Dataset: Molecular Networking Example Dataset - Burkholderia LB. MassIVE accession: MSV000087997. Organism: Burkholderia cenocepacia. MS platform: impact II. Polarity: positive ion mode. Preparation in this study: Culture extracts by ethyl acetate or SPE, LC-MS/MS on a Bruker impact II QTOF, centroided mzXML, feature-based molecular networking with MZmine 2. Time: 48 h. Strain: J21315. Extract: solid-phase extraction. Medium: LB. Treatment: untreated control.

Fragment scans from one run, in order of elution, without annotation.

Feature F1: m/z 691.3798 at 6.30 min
(70.0649 : 11)
(147.0761 : 17)
(185.0922 : 6)
(215.1396 : 10)
(226.1546 : 9)
(229.1548 : 15)
(244.1292 : 100)
(261.0908 : 5)
(689.4326 : 5)
(691.3791 : 58)

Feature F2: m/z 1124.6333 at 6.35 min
(342.1819 : 9)
(344.1826 : 10)
(454.2301 : 5)
(455.2664 : 13)
(472.2416 : 7)
(583.3251 : 35)
(653.4024 : 5)
(781.4616 : 17)
(926.4987 : 40)
(1124.6364 : 100)

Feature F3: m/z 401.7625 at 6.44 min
(70.0651 : 74)
(110.0714 : 47)
(132.1021 : 11)
(166.0618 : 24)
(223.1558 : 28)
(229.1550 : 100)
(234.1240 : 11)
(251.1504 : 59)
(261.1356 : 10)
(364.2347 : 18)

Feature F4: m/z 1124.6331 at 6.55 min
(342.1818 : 10)
(344.1825 : 12)
(455.2657 : 15)
(583.3250 : 57)
(584.3281 : 19)
(781.4626 : 33)
(782.4658 : 15)
(926.5004 : 60)
(927.5035 : 31)
(1124.6382 : 100)

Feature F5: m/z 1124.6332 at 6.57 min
(342.1820 : 11)
(344.1827 : 12)
(455.2661 : 15)
(583.3254 : 55)
(584.3282 : 18)
(781.4631 : 33)
(782.4665 : 15)
(926.5009 : 62)
(927.5036 : 31)
(1124.6385 : 100)

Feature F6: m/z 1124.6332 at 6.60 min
(342.1813 : 9)
(344.1821 : 10)
(455.2654 : 13)
(472.2405 : 8)
(583.3243 : 46)
(653.4028 : 7)
(781.4613 : 24)
(926.4987 : 47)
(927.5014 : 24)
(1124.6364 : 100)

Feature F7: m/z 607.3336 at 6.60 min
(70.0652 : 18)
(136.0760 : 11)
(183.1498 : 7)
(185.1651 : 9)
(213.1607 : 9)
(230.1140 : 100)
(245.1268 : 6)
(337.2243 : 13)
(594.3257 : 7)
(607.3339 : 18)

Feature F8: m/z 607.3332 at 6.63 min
(70.0652 : 16)
(136.0759 : 10)
(183.1498 : 8)
(185.1653 : 10)
(213.1600 : 9)
(230.1137 : 100)
(337.2238 : 14)
(365.2186 : 6)
(594.3246 : 8)
(607.3334 : 17)

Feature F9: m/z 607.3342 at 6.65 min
(70.0651 : 19)
(136.0761 : 11)
(183.1489 : 8)
(185.1653 : 8)
(213.1602 : 10)
(230.1135 : 100)
(245.1282 : 7)
(337.2235 : 13)
(594.3235 : 8)
(607.3342 : 16)

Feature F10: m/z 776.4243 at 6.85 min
(70.0653 : 9)
(230.1140 : 14)
(245.1138 : 100)
(296.1977 : 10)
(331.1617 : 10)
(395.2655 : 6)
(583.3243 : 13)
(725.4191 : 26)
(774.4186 : 7)
(776.4236 : 33)

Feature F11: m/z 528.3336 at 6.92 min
(70.0652 : 47)
(110.0714 : 18)
(127.0867 : 16)
(215.1396 : 29)
(227.1183 : 61)
(229.1545 : 84)
(255.1131 : 100)
(283.1079 : 46)
(380.1620 : 21)
(528.3329 : 49)

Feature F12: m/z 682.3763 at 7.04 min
(70.0650 : 17)
(147.0765 : 17)
(226.1553 : 12)
(229.1552 : 10)
(244.1293 : 100)
(561.3388 : 4)
(682.3744 : 30)

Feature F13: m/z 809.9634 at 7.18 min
(70.0654 : 5)
(200.1399 : 5)
(215.1391 : 7)
(229.1547 : 10)
(255.1130 : 10)
(263.1390 : 22)
(283.1077 : 7)
(360.1919 : 100)
(511.2555 : 11)
(809.9619 : 27)

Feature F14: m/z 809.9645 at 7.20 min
(116.0707 : 5)
(200.1391 : 5)
(215.1394 : 6)
(229.1544 : 11)
(255.1126 : 14)
(263.1391 : 20)
(283.1072 : 11)
(360.1915 : 100)
(511.2545 : 11)
(544.3168 : 5)

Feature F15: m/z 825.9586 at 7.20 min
(70.0651 : 9)
(199.1085 : 10)
(227.1037 : 35)
(230.1139 : 26)
(296.1962 : 18)
(331.1610 : 19)
(344.1812 : 100)
(395.2658 : 10)
(583.3228 : 18)
(725.4197 : 61)

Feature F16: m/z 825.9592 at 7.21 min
(227.1034 : 29)
(230.1142 : 26)
(296.1966 : 14)
(331.1628 : 18)
(344.1822 : 100)
(395.2659 : 11)
(583.3248 : 22)
(626.3517 : 12)
(725.4197 : 58)
(825.9589 : 94)

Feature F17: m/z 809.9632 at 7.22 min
(70.0652 : 4)
(200.1401 : 5)
(215.1396 : 5)
(229.1556 : 10)
(255.1136 : 13)
(263.1394 : 19)
(283.1082 : 9)
(360.1921 : 100)
(511.2558 : 10)
(809.9609 : 24)

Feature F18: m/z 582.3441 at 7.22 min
(70.0652 : 16)
(127.0869 : 5)
(147.0765 : 21)
(183.1492 : 11)
(211.1441 : 13)
(227.1033 : 5)
(244.1296 : 100)
(310.2128 : 8)
(553.3347 : 13)
(582.3441 : 10)

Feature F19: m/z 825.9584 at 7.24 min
(199.1085 : 9)
(227.1030 : 30)
(230.1144 : 22)
(296.1974 : 17)
(331.1623 : 17)
(344.1824 : 100)
(395.2661 : 11)
(583.3259 : 23)
(626.3517 : 9)
(725.4191 : 46)

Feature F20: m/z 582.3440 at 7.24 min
(70.0654 : 18)
(147.0768 : 20)
(155.0818 : 9)
(183.1491 : 10)
(211.1443 : 11)
(227.1030 : 5)
(244.1297 : 100)
(310.2133 : 9)
(553.3347 : 11)
(582.3444 : 9)

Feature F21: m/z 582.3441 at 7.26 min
(70.0654 : 16)
(127.0872 : 6)
(147.0774 : 21)
(211.1446 : 12)
(217.1345 : 5)
(244.1300 : 100)
(310.2135 : 8)
(440.2505 : 5)
(553.3350 : 10)
(582.3441 : 10)

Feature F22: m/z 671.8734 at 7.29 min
(70.0655 : 14)
(169.1341 : 34)
(197.1288 : 48)
(229.1545 : 7)
(296.1975 : 32)
(671.8719 : 100)

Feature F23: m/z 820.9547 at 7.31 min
(70.0653 : 10)
(200.1396 : 34)
(211.1434 : 7)
(229.1547 : 22)
(263.1399 : 25)
(337.2257 : 11)
(360.1922 : 100)
(365.2187 : 9)
(707.3908 : 35)

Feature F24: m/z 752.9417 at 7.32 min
(70.0658 : 9)
(86.0973 : 3)
(183.1487 : 4)
(211.1443 : 8)
(229.1557 : 12)
(263.1397 : 28)
(360.1924 : 100)
(752.9383 : 24)

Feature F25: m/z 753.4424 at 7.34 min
(70.0650 : 13)
(86.0970 : 4)
(183.1489 : 6)
(211.1441 : 5)
(229.1553 : 13)
(263.1395 : 27)
(360.1919 : 100)
(753.4383 : 19)

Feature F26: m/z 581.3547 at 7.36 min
(70.0650 : 28)
(110.0719 : 10)
(136.0756 : 28)
(183.1493 : 11)
(229.1550 : 100)
(244.1292 : 15)
(263.1398 : 11)
(450.2890 : 6)
(581.3530 : 33)

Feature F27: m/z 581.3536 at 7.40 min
(70.0653 : 34)
(110.0716 : 20)
(136.0763 : 39)
(211.1440 : 12)
(229.1554 : 100)
(235.1453 : 18)
(244.1297 : 6)
(263.1388 : 13)
(348.2056 : 10)
(581.3543 : 34)

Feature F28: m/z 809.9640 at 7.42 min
(70.0656 : 5)
(200.1401 : 4)
(229.1548 : 3)
(263.1398 : 23)
(360.1922 : 100)
(459.2611 : 4)
(807.4379 : 4)

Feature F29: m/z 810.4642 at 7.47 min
(70.0651 : 4)
(200.1402 : 3)
(229.1558 : 6)
(263.1396 : 21)
(360.1920 : 100)
(459.2612 : 4)

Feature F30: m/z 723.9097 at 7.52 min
(70.0653 : 17)
(116.0705 : 13)
(136.0756 : 24)
(217.1329 : 33)
(229.1546 : 18)
(235.1445 : 25)
(245.1277 : 22)
(263.1391 : 14)
(723.9103 : 100)

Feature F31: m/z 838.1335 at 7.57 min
(70.0659 : 10)
(197.1304 : 4)
(229.1561 : 7)
(245.1134 : 100)
(340.1650 : 7)
(453.2478 : 7)
(583.3243 : 8)
(827.4295 : 7)
(838.1332 : 54)

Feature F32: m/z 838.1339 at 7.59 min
(70.0652 : 9)
(229.1558 : 5)
(245.1133 : 100)
(453.2484 : 9)
(583.3212 : 8)
(653.3615 : 10)
(838.1324 : 60)

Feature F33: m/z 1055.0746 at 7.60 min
(245.1138 : 27)
(325.1866 : 4)
(373.1717 : 3)
(818.9565 : 4)
(941.5084 : 28)
(1044.0813 : 5)
(1055.0746 : 100)

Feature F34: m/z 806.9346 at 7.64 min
(70.0653 : 13)
(183.1498 : 6)
(213.0874 : 6)
(230.1138 : 100)
(245.1168 : 4)
(302.1511 : 3)
(337.2227 : 5)
(611.3560 : 10)
(806.9329 : 34)

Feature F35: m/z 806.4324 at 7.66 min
(70.0653 : 11)
(183.1495 : 7)
(213.0885 : 7)
(230.1140 : 100)
(337.2249 : 7)
(365.2192 : 7)
(594.3262 : 8)
(611.3572 : 9)

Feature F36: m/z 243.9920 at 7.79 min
(100.0765 : 5)
(166.9873 : 9)
(195.9891 : 70)
(243.9923 : 100)

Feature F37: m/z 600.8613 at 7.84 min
(70.0655 : 30)
(110.0716 : 8)
(155.0827 : 24)
(183.1501 : 7)
(229.1554 : 77)
(230.1590 : 10)
(279.1447 : 4)
(348.2043 : 7)
(600.8602 : 100)

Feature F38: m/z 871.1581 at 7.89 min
(199.1075 : 9)
(227.1026 : 26)
(229.1184 : 9)
(340.1613 : 12)
(344.1812 : 92)
(453.2454 : 11)
(455.2646 : 8)
(583.3223 : 18)
(653.3603 : 18)
(871.1542 : 100)

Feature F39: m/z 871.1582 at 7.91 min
(70.0653 : 9)
(199.1080 : 9)
(227.1028 : 25)
(340.1615 : 10)
(344.1812 : 93)
(453.2445 : 13)
(455.2642 : 9)
(583.3222 : 16)
(653.3606 : 18)
(871.1544 : 100)

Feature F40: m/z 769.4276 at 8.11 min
(70.0652 : 19)
(183.1500 : 9)
(229.1550 : 21)
(245.1139 : 100)
(326.2112 : 6)
(344.1834 : 16)
(710.4241 : 17)

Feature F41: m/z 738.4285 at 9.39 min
(129.1031 : 8)
(139.0512 : 9)
(199.1081 : 28)
(218.1509 : 54)
(229.1555 : 27)
(268.1294 : 38)
(270.1456 : 100)
(339.1675 : 16)
(736.4122 : 29)
(738.4274 : 62)

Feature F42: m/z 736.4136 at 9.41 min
(128.0715 : 7)
(139.0510 : 13)
(197.0928 : 10)
(199.1085 : 47)
(216.1350 : 58)
(218.1504 : 21)
(268.1301 : 100)
(270.1454 : 35)
(337.1521 : 12)
(736.4120 : 64)

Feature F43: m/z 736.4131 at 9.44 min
(128.0716 : 9)
(139.0515 : 11)
(170.0820 : 6)
(197.0927 : 12)
(199.1081 : 49)
(216.1351 : 62)
(218.1504 : 7)
(268.1301 : 100)
(337.1517 : 17)
(736.4132 : 80)

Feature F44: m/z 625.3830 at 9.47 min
(105.1030 : 95)
(139.0500 : 11)
(174.1242 : 52)
(226.1191 : 4)
(625.3792 : 100)

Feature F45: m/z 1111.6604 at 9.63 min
(128.0707 : 20)
(139.0505 : 48)
(145.0975 : 52)
(147.1128 : 11)
(197.0924 : 21)
(214.1190 : 37)
(266.1133 : 13)
(283.1406 : 7)
(452.2639 : 9)
(734.3945 : 100)

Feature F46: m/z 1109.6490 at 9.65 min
(128.0709 : 19)
(139.0505 : 44)
(145.0974 : 54)
(197.0921 : 22)
(214.1185 : 36)
(266.1138 : 13)
(283.1399 : 8)
(335.1351 : 8)
(452.2636 : 7)
(734.3943 : 100)

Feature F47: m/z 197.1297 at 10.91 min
(167.1441 : 45)
(197.1292 : 100)

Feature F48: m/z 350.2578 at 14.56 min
(75.0094 : 9)
(112.0280 : 86)
(131.0015 : 91)
(231.1439 : 30)
(295.1938 : 34)
(350.2576 : 100)

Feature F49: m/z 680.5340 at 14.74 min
(231.1431 : 8)
(350.2574 : 53)
(353.2659 : 100)
(515.3956 : 23)

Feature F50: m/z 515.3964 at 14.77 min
(112.0282 : 25)
(131.0017 : 12)
(223.0492 : 22)
(231.1431 : 42)
(295.1941 : 19)
(313.2053 : 15)
(331.2163 : 9)
(350.2575 : 100)
(387.2419 : 19)
(515.3953 : 36)

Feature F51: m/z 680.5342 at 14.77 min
(231.1432 : 8)
(350.2578 : 56)
(353.2663 : 100)
(354.2698 : 17)
(515.3956 : 24)

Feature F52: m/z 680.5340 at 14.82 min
(231.1437 : 10)
(350.2585 : 47)
(353.2672 : 100)
(515.3968 : 22)

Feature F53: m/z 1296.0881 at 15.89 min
(637.3053 : 5)
(659.2871 : 100)
(660.2900 : 33)
(977.4374 : 19)
(1293.6019 : 4)

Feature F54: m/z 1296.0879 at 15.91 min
(659.2881 : 100)
(660.2909 : 37)
(977.9401 : 24)

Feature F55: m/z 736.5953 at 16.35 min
(245.1592 : 4)
(378.2894 : 33)
(381.2978 : 100)
(557.4432 : 16)

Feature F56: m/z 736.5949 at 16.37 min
(245.1587 : 3)
(378.2891 : 32)
(381.2974 : 100)
(557.4426 : 14)

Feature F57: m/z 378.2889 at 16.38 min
(112.0284 : 38)
(131.0019 : 61)
(223.0484 : 16)
(323.2277 : 42)
(378.2892 : 100)

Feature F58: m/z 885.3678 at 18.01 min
(91.0540 : 16)
(119.0856 : 100)
(377.0560 : 8)
(495.1334 : 5)
(571.1649 : 3)
(649.2137 : 6)
(689.2432 : 8)
(767.2891 : 5)
(807.3188 : 6)
(885.3669 : 62)

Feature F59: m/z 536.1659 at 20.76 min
(73.0474 : 30)
(147.0663 : 49)
(149.0456 : 36)
(221.0852 : 13)
(281.0518 : 100)
(299.0624 : 60)
(326.9671 : 16)
(503.1074 : 21)
(519.1392 : 15)
(536.1653 : 13)

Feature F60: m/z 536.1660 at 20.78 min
(73.0472 : 28)
(147.0662 : 51)
(149.0454 : 33)
(221.0853 : 14)
(281.0520 : 100)
(299.0626 : 56)
(326.9669 : 18)
(503.1079 : 23)
(519.1389 : 15)
(536.1661 : 13)

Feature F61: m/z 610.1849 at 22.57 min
(73.0473 : 85)
(147.0663 : 39)
(149.0460 : 34)
(221.0850 : 63)
(267.0001 : 52)
(281.0523 : 45)
(285.0107 : 43)
(299.0628 : 29)
(355.0706 : 100)
(610.1827 : 72)
